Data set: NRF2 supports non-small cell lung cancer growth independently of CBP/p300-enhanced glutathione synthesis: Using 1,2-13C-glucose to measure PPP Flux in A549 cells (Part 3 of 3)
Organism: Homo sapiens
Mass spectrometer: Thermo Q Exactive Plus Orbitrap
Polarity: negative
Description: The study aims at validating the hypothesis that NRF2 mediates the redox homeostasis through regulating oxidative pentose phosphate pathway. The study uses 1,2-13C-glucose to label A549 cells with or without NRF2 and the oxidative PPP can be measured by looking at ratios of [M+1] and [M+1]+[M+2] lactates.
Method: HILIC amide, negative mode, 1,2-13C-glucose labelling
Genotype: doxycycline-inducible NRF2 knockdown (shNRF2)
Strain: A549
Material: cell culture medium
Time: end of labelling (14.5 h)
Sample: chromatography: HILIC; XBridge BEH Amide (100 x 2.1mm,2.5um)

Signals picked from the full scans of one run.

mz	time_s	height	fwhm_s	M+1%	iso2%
243.033	369	1.1e5	11	-	-
377.396	370	1.5e5	2	-	-
146.907	370	1.0e5	21	-	-
288.040	370	7.3e4	2	-	-
282.545	370	7.0e4	6	-	-
96.968	370	1.6e6	7	-	-
155.007	370	8.6e4	8	-	-
164.011	371	2.2e5	51	-	-
216.994	371	7.5e4	45	-	-
94.979	371	1.0e6	3	3	-
374.992	371	3.3e5	115	18	-
325.184	371	9.5e4	18	-	-
511.090	371	9.0e4	2	-	-
248.960	371	7.1e4	12	-	-
141.010	371	6.8e4	11	-	-
117.927	372	7.4e5	16	-	-
125.899	372	2.8e5	4	-	-
137.026	373	8.0e4	15	-	-
217.106	373	7.1e4	4	-	-
155.063	374	7.9e4	5	-	-
94.979	375	1.1e6	8	-	-
125.899	375	2.5e5	2	-	-
365.054	375	1.9e5	29	-	-
217.011	375	1.2e5	4	-	-
117.927	376	7.6e5	6	-	-
125.899	376	2.0e5	2	-	-
76.969	376	1.2e5	9	-	-
383.317	376	1.1e5	4	-	-
217.011	377	1.2e5	3	-	-
511.425	377	6.9e4	5	-	-
135.944	377	5.8e5	20	-	-
383.066	377	1.2e5	2	-	-
125.899	378	2.2e5	5	-	-
376.734	378	6.9e4	6	-	-
456.995	379	1.2e5	31	-	-
377.731	379	7.6e4	3	-	-
76.969	380	9.5e4	7	-	-
96.968	380	1.6e6	3	-	-
155.063	380	8.1e4	6	-	-
243.033	380	1.1e5	9	-	-
216.992	380	8.4e4	89	-	-
217.011	381	1.2e5	3	-	-
365.556	381	8.0e4	8	-	-
155.007	381	8.0e4	10	-	-
137.026	382	7.5e4	3	-	-
96.968	383	1.5e6	2	-	-
123.901	383	6.2e5	7	-	-
116.933	383	4.1e5	5	-	-
125.899	383	2.2e5	3	-	-
94.979	383	1.1e6	2	7	-
117.927	383	7.6e5	4	-	-
155.007	384	8.9e4	4	-	-
117.927	384	7.6e5	1	-	-
60.019	384	2.1e5	3	-	-
96.968	385	1.6e6	2	-	-
94.979	385	1.1e6	2	-	-
125.899	385	2.0e5	2	-	-
217.011	385	1.1e5	5	-	-
282.545	385	7.9e4	3	-	-
125.898	386	2.1e5	4	-	-
154.938	386	8.9e4	9	-	-
219.006	386	1.5e5	90	-	-
137.026	387	7.6e4	3	-	-
61.019	387	1.4e5	3	-	-
60.001	388	1.2e5	2	-	-
96.968	388	1.5e6	1	-	-
60.019	388	2.2e5	2	-	-
217.011	389	1.3e5	3	-	-
60.018	389	1.8e5	3	-	-
96.968	389	1.5e6	2	-	-
155.063	389	8.2e4	6	-	-
282.545	390	1.0e5	2	-	-
116.933	391	4.1e5	9	-	-
125.899	391	2.2e5	7	-	-
94.979	391	1.1e6	6	-	-
135.944	391	5.4e5	3	-	-
96.968	392	1.5e6	2	-	-
137.026	392	7.8e4	11	-	-
154.994	392	1.1e5	15	-	-
154.938	392	8.4e4	4	-	-
217.011	393	1.1e5	3	-	-
135.944	393	5.3e5	1	-	-
511.091	393	7.1e4	4	-	-
96.968	393	1.5e6	3	-	-
116.933	394	3.8e5	3	-	-
155.063	394	8.9e4	10	-	-
243.368	394	8.3e4	3	-	-
121.029	395	3.7e5	1	14	-
94.979	396	1.0e6	1	-	-
125.899	396	1.7e5	2	-	-
96.968	396	1.4e6	3	-	-
61.971	396	2.4e5	9	-	-
154.946	397	1.0e6	48	-	-
125.899	397	1.7e5	1	-	-
217.011	398	1.2e5	4	-	-
125.899	398	1.6e5	1	-	-
63.991	399	1.4e5	2	-	-
94.979	399	1.0e6	2	7	4
155.007	399	9.3e4	4	-	-
116.933	400	3.4e5	3	-	-
